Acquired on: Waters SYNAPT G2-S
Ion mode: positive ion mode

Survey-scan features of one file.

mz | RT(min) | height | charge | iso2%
281.113 | 1.67 | 2.3e4 | - | -
209.129 | 1.68 | 1.1e4 | 1 | -
145.088 | 1.70 | 3.0e4 | - | -
244.154 | 1.70 | 2.0e4 | - | -
585.287 | 1.70 | 1.3e4 | - | -
116.052 | 1.70 | 1.1e4 | - | -
210.112 | 1.70 | 1.0e4 | - | -
447.091 | 1.70 | 9.9e3 | - | -
154.086 | 1.72 | 1.3e4 | - | -
316.175 | 1.72 | 9.8e3 | 1 | -
338.087 | 1.73 | 5.2e5 | 1 | -
162.055 | 1.73 | 1.5e5 | 1 | 1
263.139 | 1.73 | 3.2e4 | 1 | -
362.217 | 1.73 | 3.0e4 | - | -
346.222 | 1.73 | 2.1e4 | - | -
343.149 | 1.73 | 1.0e4 | - | -
410.104 | 1.75 | 4.4e4 | - | -
307.078 | 1.75 | 1.3e4 | - | -
147.044 | 1.79 | 4.6e4 | - | -
318.191 | 1.79 | 2.0e4 | - | -
179.070 | 1.79 | 1.3e4 | - | -
119.049 | 1.79 | 1.2e4 | - | -
239.139 | 1.80 | 6.6e4 | 1 | 1
134.097 | 1.80 | 3.5e4 | - | -
197.128 | 1.80 | 1.9e4 | 1 | -
208.097 | 1.80 | 1.7e4 | - | -
236.092 | 1.80 | 1.1e4 | - | -
377.145 | 1.82 | 1.5e5 | - | -
168.113 | 1.82 | 2.3e4 | - | -
227.127 | 1.82 | 1.5e4 | - | -
217.097 | 1.82 | 1.4e4 | 1 | -
380.133 | 1.82 | 1.1e4 | - | -
209.117 | 1.82 | 1.1e4 | 1 | -
411.162 | 1.82 | 9.9e3 | 1 | -
263.102 | 1.84 | 2.5e4 | - | -
157.076 | 1.84 | 2.0e4 | - | -
245.092 | 1.84 | 1.6e4 | 1 | -
203.082 | 1.84 | 1.6e4 | 1 | -
221.092 | 1.84 | 1.2e4 | - | -
175.086 | 1.84 | 1.2e4 | - | -
166.123 | 1.85 | 1.1e4 | - | -
366.154 | 1.87 | 5.9e5 | 1 | -
190.123 | 1.87 | 5.8e4 | - | -
164.071 | 1.87 | 4.6e4 | - | -
350.123 | 1.87 | 1.5e4 | - | -
181.134 | 1.87 | 1.2e4 | - | -
118.065 | 1.89 | 7.4e4 | - | -
105.034 | 1.89 | 2.5e4 | - | -
177.055 | 1.89 | 1.0e4 | - | -
431.097 | 1.92 | 4.4e5 | - | -
188.074 | 1.92 | 3.9e5 | - | -
226.144 | 1.92 | 1.5e5 | - | -
428.188 | 1.92 | 4.7e4 | - | -
180.138 | 1.92 | 2.6e4 | - | -
109.102 | 1.92 | 2.1e4 | - | -
151.112 | 1.92 | 1.1e4 | - | -
170.081 | 1.92 | 1.1e4 | - | -
123.117 | 1.92 | 9.9e3 | - | -
279.134 | 1.93 | 1.1e5 | - | -
251.139 | 1.93 | 3.2e4 | 1 | 2
219.113 | 1.93 | 2.3e4 | - | -
191.118 | 1.93 | 2.1e4 | 1 | -
148.112 | 1.93 | 2.0e4 | - | -
192.102 | 1.93 | 2.0e4 | - | -
134.097 | 1.93 | 1.6e4 | - | -
261.123 | 1.93 | 1.1e4 | 1 | -
350.101 | 1.97 | 1.0e5 | - | -
497.133 | 1.97 | 7.6e4 | - | -
453.143 | 1.97 | 5.8e4 | - | -
275.069 | 1.97 | 5.1e4 | - | -
422.101 | 1.97 | 4.0e4 | - | -
189.033 | 1.97 | 2.7e4 | - | -
475.125 | 1.97 | 1.5e4 | - | -
162.055 | 1.99 | 2.4e4 | - | -
197.117 | 1.99 | 1.5e4 | - | -
226.144 | 2.02 | 1.9e5 | 1 | -
428.188 | 2.02 | 6.3e4 | 1 | -
180.138 | 2.02 | 2.5e4 | - | -
109.101 | 2.02 | 2.3e4 | - | -
444.161 | 2.02 | 2.0e4 | 1 | -
234.149 | 2.02 | 1.9e4 | 1 | -
151.112 | 2.02 | 1.2e4 | - | -
123.117 | 2.02 | 1.1e4 | - | -
170.081 | 2.02 | 1.1e4 | - | -
208.133 | 2.02 | 9.7e3 | - | -
172.097 | 2.05 | 1.1e5 | 1 | -
297.144 | 2.05 | 2.7e4 | 1 | -
126.092 | 2.05 | 1.3e4 | - | -
255.134 | 2.05 | 1.0e4 | - | -
251.088 | 2.07 | 1.0e4 | - | -
257.081 | 2.09 | 9.9e4 | 1 | -
433.112 | 2.09 | 5.5e4 | 1 | -
146.060 | 2.09 | 4.3e4 | 1 | -
295.078 | 2.09 | 2.4e4 | - | -
301.212 | 2.11 | 3.5e4 | - | -
225.110 | 2.11 | 1.0e4 | - | -
180.102 | 2.12 | 2.8e4 | - | -
343.136 | 2.12 | 1.3e4 | - | -
208.097 | 2.12 | 1.2e4 | - | -
170.097 | 2.14 | 1.3e4 | - | -
182.129 | 2.16 | 3.0e4 | - | -
240.159 | 2.19 | 2.0e5 | - | -
172.097 | 2.19 | 1.8e4 | - | -
165.128 | 2.19 | 1.3e4 | - | -
123.117 | 2.19 | 1.0e4 | - | -
184.097 | 2.19 | 9.9e3 | - | -
316.212 | 2.20 | 5.9e4 | - | -
431.096 | 2.20 | 4.2e4 | - | -
297.144 | 2.20 | 2.7e4 | 1 | 2
255.065 | 2.20 | 2.7e4 | - | -
319.126 | 2.20 | 1.1e4 | - | -
216.123 | 2.22 | 2.8e4 | 1 | -
238.105 | 2.22 | 1.3e4 | 1 | -
252.121 | 2.22 | 1.2e4 | - | -
206.079 | 2.27 | 1.3e4 | - | -
267.080 | 2.29 | 1.7e4 | 1 | -
357.152 | 2.29 | 1.5e4 | 1 | -
130.065 | 2.31 | 1.9e5 | 1 | -
233.092 | 2.31 | 4.6e4 | - | -
158.060 | 2.31 | 1.2e4 | - | -
182.129 | 2.32 | 1.4e5 | 1 | -
257.081 | 2.36 | 1.8e5 | 1 | -
433.112 | 2.36 | 1.4e4 | 1 | -
455.094 | 2.36 | 1.3e4 | - | -
226.144 | 2.41 | 1.2e5 | 1 | -
180.138 | 2.41 | 2.2e4 | 1 | -
208.094 | 2.41 | 2.2e4 | - | -
248.126 | 2.41 | 2.1e4 | - | -
109.101 | 2.41 | 1.8e4 | 1 | -
266.136 | 2.41 | 1.7e4 | 1 | -
186.112 | 2.41 | 1.4e4 | - | -
151.112 | 2.41 | 1.1e4 | 1 | -
447.092 | 2.45 | 2.6e5 | 1 | 4
271.060 | 2.45 | 1.2e5 | 1 | -
344.206 | 2.45 | 4.3e4 | - | -
477.102 | 2.45 | 1.7e4 | - | -
242.139 | 2.45 | 1.1e4 | - | -
316.212 | 2.49 | 8.5e4 | 1 | -
234.149 | 2.52 | 1.2e4 | 1 | -
273.075 | 2.54 | 1.8e5 | 1 | 2
230.139 | 2.54 | 1.1e5 | 1 | -
449.107 | 2.54 | 8.7e4 | 1 | 3
252.120 | 2.54 | 3.6e4 | 1 | -
212.128 | 2.54 | 2.9e4 | 1 | -
373.146 | 2.54 | 2.2e4 | 1 | 4
157.122 | 2.54 | 1.3e4 | 1 | -
316.212 | 2.57 | 8.7e4 | 1 | 2
226.144 | 2.59 | 2.6e4 | 1 | -
371.131 | 2.64 | 1.4e4 | 1 | -
206.081 | 2.64 | 1.0e4 | - | -
173.117 | 2.64 | 9.6e3 | 1 | -
239.139 | 2.66 | 3.9e4 | 1 | 2
134.097 | 2.66 | 2.1e4 | 1 | -
244.154 | 2.66 | 1.2e4 | 1 | -
123.117 | 2.66 | 1.1e4 | 1 | -
305.110 | 2.66 | 1.0e4 | - | -
197.129 | 2.66 | 9.9e3 | - | -
169.123 | 2.66 | 9.7e3 | - | -
266.136 | 2.66 | 9.7e3 | - | -
242.139 | 2.68 | 3.3e4 | 1 | -
264.121 | 2.68 | 1.5e4 | 1 | -
271.060 | 2.69 | 5.3e4 | 1 | -
191.118 | 2.74 | 1.6e4 | - | -
252.159 | 2.74 | 1.5e4 | - | -
289.116 | 2.76 | 1.4e4 | - | -
230.079 | 2.77 | 2.0e4 | 1 | -
346.222 | 2.77 | 1.8e4 | 1 | -
105.070 | 2.77 | 1.8e4 | - | -
133.065 | 2.77 | 1.3e4 | - | -
208.097 | 2.77 | 1.3e4 | - | -
220.064 | 2.81 | 3.9e4 | 1 | 4
267.136 | 2.81 | 1.6e4 | 1 | -
145.991 | 2.81 | 1.1e4 | 1 | 5
175.148 | 2.83 | 1.3e4 | 1 | -
309.144 | 2.88 | 4.3e4 | 1 | 3
491.118 | 2.88 | 1.1e4 | - | -
240.159 | 2.89 | 1.6e4 | 1 | -
177.164 | 2.91 | 5.8e4 | 1 | -
411.198 | 2.91 | 3.0e4 | 1 | 4
271.060 | 2.91 | 1.8e4 | 1 | -
273.076 | 2.95 | 1.0e5 | 1 | -
146.060 | 2.95 | 1.1e4 | - | -
471.089 | 2.95 | 1.1e4 | 1 | -
118.065 | 2.96 | 1.2e4 | - | -
186.113 | 2.99 | 2.8e4 | - | -
200.128 | 3.01 | 1.2e4 | 1 | -
416.264 | 3.04 | 1.3e4 | 1 | -
436.160 | 3.06 | 7.9e4 | 1 | 4
243.101 | 3.06 | 6.3e4 | 1 | -
383.112 | 3.06 | 1.6e4 | 1 | 3
441.115 | 3.08 | 2.9e4 | 1 | -
206.081 | 3.08 | 1.5e4 | 1 | -
131.049 | 3.09 | 2.4e5 | 1 | -
103.055 | 3.09 | 1.2e5 | 1 | -
228.063 | 3.09 | 3.2e4 | 1 | -
654.175 | 3.09 | 2.0e4 | 1 | -
449.101 | 3.09 | 1.5e4 | - | -
118.065 | 3.09 | 9.8e3 | - | -
319.126 | 3.13 | 1.2e4 | - | -
297.144 | 3.15 | 8.9e4 | 1 | -
192.102 | 3.15 | 1.2e4 | 1 | -
255.134 | 3.15 | 1.1e4 | - | -
243.101 | 3.18 | 1.3e5 | 1 | -
383.112 | 3.18 | 9.9e4 | 1 | 3
436.159 | 3.18 | 8.9e4 | 1 | 3
441.115 | 3.18 | 3.8e4 | 1 | 4
308.104 | 3.18 | 3.0e4 | - | -
419.133 | 3.18 | 2.6e4 | 1 | 5
123.044 | 3.18 | 2.5e4 | 1 | -
107.049 | 3.18 | 1.3e4 | 1 | -
309.110 | 3.18 | 1.3e4 | 1 | -
267.101 | 3.18 | 1.2e4 | 1 | -
457.086 | 3.18 | 1.1e4 | 1 | 7
365.101 | 3.18 | 1.0e4 | 1 | 4
372.238 | 3.20 | 1.3e4 | 1 | -
278.136 | 3.23 | 4.0e4 | 1 | -
238.144 | 3.23 | 4.0e4 | 1 | -
156.066 | 3.23 | 3.2e4 | - | -
163.112 | 3.23 | 2.1e4 | 1 | -
121.101 | 3.23 | 1.0e4 | 1 | -
256.154 | 3.31 | 1.1e4 | 1 | -
239.139 | 3.35 | 2.8e4 | 1 | -
134.097 | 3.35 | 1.2e4 | - | -
216.138 | 3.48 | 5.8e4 | 1 | -
201.115 | 3.48 | 1.1e4 | - | -
255.065 | 3.50 | 4.7e4 | 1 | 2
150.091 | 3.50 | 2.1e4 | - | -
245.095 | 3.53 | 6.2e4 | 1 | 2
256.154 | 3.56 | 1.1e4 | 1 | -
175.148 | 3.58 | 1.2e4 | 1 | -
409.183 | 3.58 | 1.2e4 | 1 | -
281.149 | 3.72 | 1.3e4 | 1 | -
303.131 | 3.72 | 1.1e4 | 1 | 4
270.170 | 3.75 | 1.4e5 | 1 | 1
252.160 | 3.75 | 9.7e4 | - | -
292.152 | 3.75 | 4.7e4 | 1 | -
177.128 | 3.75 | 2.4e4 | 1 | -
299.055 | 3.77 | 9.9e3 | 1 | -
234.149 | 3.80 | 2.8e4 | 1 | -
344.243 | 3.90 | 1.3e4 | 1 | -
397.183 | 4.07 | 2.2e4 | 1 | 3
195.138 | 4.07 | 1.5e4 | 1 | -
299.055 | 4.46 | 1.5e4 | 1 | 3
255.065 | 4.49 | 2.1e5 | 1 | -
257.081 | 4.54 | 1.7e4 | 1 | 3
445.112 | 4.72 | 1.5e4 | 1 | 5
374.253 | 4.83 | 1.0e4 | 1 | -
225.110 | 5.14 | 2.5e4 | 1 | -
443.194 | 5.14 | 1.3e4 | 1 | -
240.159 | 5.19 | 1.3e4 | 1 | -
285.075 | 5.26 | 3.1e4 | 1 | -
251.162 | 5.35 | 1.7e5 | 1 | 1
211.169 | 5.35 | 1.6e4 | 1 | -
193.159 | 5.35 | 1.1e4 | 1 | -
175.148 | 5.35 | 1.0e4 | - | -
323.058 | 5.44 | 1.3e4 | 1 | 9
259.096 | 5.44 | 1.0e4 | - | -
489.102 | 5.46 | 4.4e4 | 1 | -
313.070 | 5.46 | 2.2e4 | - | -
298.201 | 5.48 | 7.3e4 | 1 | -
705.380 | 5.51 | 5.3e4 | 1 | 8
374.253 | 5.51 | 2.7e4 | 1 | 3
265.141 | 5.58 | 1.6e4 | 1 | -
513.185 | 5.60 | 1.3e4 | - | -
411.198 | 5.68 | 9.9e3 | - | -
278.136 | 5.71 | 9.7e3 | 1 | -
271.060 | 5.73 | 1.7e4 | 1 | 3
244.154 | 5.73 | 1.3e4 | 1 | -
235.108 | 5.73 | 1.1e4 | - | -
285.075 | 5.75 | 1.3e4 | - | -
279.156 | 5.75 | 1.1e4 | - | -
398.253 | 5.76 | 1.8e4 | 1 | -
344.152 | 5.76 | 1.1e4 | 1 | -
1118.488 | 5.82 | 1.7e4 | - | -
1103.425 | 5.82 | 1.2e4 | - | -
1056.238 | 5.82 | 1.2e4 | - | -
270.169 | 5.82 | 1.2e4 | - | -
1172.578 | 5.82 | 1.1e4 | - | -
1042.290 | 5.82 | 9.9e3 | - | -
1103.483 | 5.82 | 9.9e3 | - | -
1097.662 | 5.83 | 1.6e5 | - | -
1097.721 | 5.83 | 1.6e5 | - | -
1097.780 | 5.83 | 1.5e5 | - | -
1166.266 | 5.83 | 1.5e5 | - | -
1166.328 | 5.83 | 1.4e5 | - | -
1036.793 | 5.83 | 1.4e5 | - | -
1166.203 | 5.83 | 1.4e5 | - | -
1097.839 | 5.83 | 1.4e5 | - | -
1166.391 | 5.83 | 1.3e5 | - | -
1097.603 | 5.83 | 1.3e5 | - | -
1036.737 | 5.83 | 1.3e5 | - | -
1036.681 | 5.83 | 1.2e5 | - | -
1166.141 | 5.83 | 1.2e5 | - | -
1097.898 | 5.83 | 1.1e5 | - | -
1097.545 | 5.83 | 1.1e5 | 1 | 8
1166.078 | 5.83 | 1.0e5 | 1 | -
1097.957 | 5.83 | 9.6e4 | - | -
1097.485 | 5.83 | 9.0e4 | - | -
1036.625 | 5.83 | 9.0e4 | 3 | -
982.278 | 5.83 | 8.6e4 | - | -
982.330 | 5.83 | 8.0e4 | - | -
982.224 | 5.83 | 8.0e4 | - | -
1166.015 | 5.83 | 7.9e4 | 2 | -
982.382 | 5.83 | 7.4e4 | - | -
1037.015 | 5.83 | 7.3e4 | - | -
982.171 | 5.83 | 7.2e4 | - | -
1036.570 | 5.83 | 6.9e4 | 3 | -
1098.016 | 5.83 | 6.6e4 | - | -
982.435 | 5.83 | 6.4e4 | - | -
982.118 | 5.83 | 6.3e4 | - | -
1166.578 | 5.83 | 6.3e4 | - | -
1097.426 | 5.83 | 6.0e4 | - | -
1037.070 | 5.83 | 5.8e4 | - | -
1098.075 | 5.83 | 5.2e4 | - | -
1165.952 | 5.83 | 5.2e4 | 2 | -
982.488 | 5.83 | 4.9e4 | - | -
1166.640 | 5.83 | 4.8e4 | - | -
1036.515 | 5.83 | 4.7e4 | 3 | -
410.180 | 5.83 | 4.7e4 | - | -
982.065 | 5.83 | 4.6e4 | - | -
933.164 | 5.83 | 4.4e4 | - | -
933.264 | 5.83 | 4.1e4 | - | -
1037.125 | 5.83 | 4.1e4 | 1 | 56
933.314 | 5.83 | 3.9e4 | - | -
933.113 | 5.83 | 3.8e4 | - | -
933.214 | 5.83 | 3.8e4 | - | -
1097.369 | 5.83 | 3.5e4 | 1 | -
982.540 | 5.83 | 3.4e4 | - | -
982.014 | 5.83 | 3.0e4 | - | -
933.063 | 5.83 | 3.0e4 | - | -
1036.457 | 5.83 | 3.0e4 | - | -
933.364 | 5.83 | 2.9e4 | - | -
1165.892 | 5.83 | 2.8e4 | - | -
933.013 | 5.83 | 2.8e4 | - | -
982.593 | 5.83 | 2.5e4 | - | -
1098.193 | 5.83 | 2.5e4 | - | -
1166.766 | 5.83 | 2.5e4 | - | -
933.413 | 5.83 | 2.4e4 | - | -
1097.307 | 5.83 | 2.4e4 | - | -
981.961 | 5.83 | 2.1e4 | - | -
1038.958 | 5.83 | 2.0e4 | - | -
1100.073 | 5.83 | 2.0e4 | - | -
1099.955 | 5.83 | 2.0e4 | - | -
1165.827 | 5.83 | 2.0e4 | - | -
1038.848 | 5.83 | 2.0e4 | - | -
1168.639 | 5.83 | 1.9e4 | - | -
1036.405 | 5.83 | 1.7e4 | - | -
1168.704 | 5.83 | 1.7e4 | - | -
1100.014 | 5.83 | 1.7e4 | - | -
1099.836 | 5.83 | 1.7e4 | - | -
1038.902 | 5.83 | 1.7e4 | - | -
1168.579 | 5.83 | 1.6e4 | - | -
888.823 | 5.83 | 1.5e4 | - | -
1038.792 | 5.83 | 1.5e4 | 3 | -
984.223 | 5.83 | 1.5e4 | - | -
932.963 | 5.83 | 1.5e4 | 2 | -
982.699 | 5.83 | 1.5e4 | - | -
888.726 | 5.83 | 1.5e4 | - | -
888.776 | 5.83 | 1.4e4 | - | -
984.274 | 5.83 | 1.3e4 | - | -
1099.780 | 5.83 | 1.3e4 | - | -
984.118 | 5.83 | 1.2e4 | - | -
1168.451 | 5.83 | 1.2e4 | - | -
1038.678 | 5.83 | 1.2e4 | 3 | -
1103.660 | 5.83 | 1.1e4 | - | -
1099.662 | 5.83 | 1.1e4 | - | -
1168.387 | 5.83 | 1.1e4 | - | -
1172.517 | 5.83 | 1.1e4 | - | -
888.632 | 5.83 | 1.0e4 | 3 | -
1100.190 | 5.85 | 2.7e4 | - | -
1039.069 | 5.85 | 2.2e4 | - | -
1099.722 | 5.85 | 2.1e4 | - | -
984.486 | 5.85 | 1.7e4 | - | -
984.434 | 5.85 | 1.4e4 | - | -
984.381 | 5.85 | 1.3e4 | - | -
1107.134 | 5.85 | 1.0e4 | - | -
1101.367 | 5.87 | 9.8e4 | - | -
1040.236 | 5.87 | 9.8e4 | - | -
1101.426 | 5.87 | 9.8e4 | - | -
1170.140 | 5.87 | 8.6e4 | - | -
1101.309 | 5.87 | 8.3e4 | - | -
1101.250 | 5.87 | 7.8e4 | - | -
985.540 | 5.87 | 7.0e4 | - | -
1170.016 | 5.87 | 6.8e4 | - | -
985.593 | 5.87 | 6.6e4 | - | -
985.486 | 5.87 | 6.2e4 | - | -
985.645 | 5.87 | 6.1e4 | - | -
985.698 | 5.87 | 5.9e4 | - | -
1101.192 | 5.87 | 5.7e4 | - | -
985.435 | 5.87 | 4.8e4 | - | -
1169.951 | 5.87 | 4.7e4 | 2 | -
1101.132 | 5.87 | 4.2e4 | - | -
1040.014 | 5.87 | 4.0e4 | 3 | -
936.413 | 5.87 | 4.0e4 | - | -
985.382 | 5.87 | 3.7e4 | - | -
936.313 | 5.87 | 3.6e4 | - | -
936.464 | 5.87 | 3.4e4 | - | -
936.363 | 5.87 | 3.3e4 | - | -
1169.890 | 5.87 | 3.3e4 | - | -
1101.073 | 5.87 | 3.2e4 | - | -
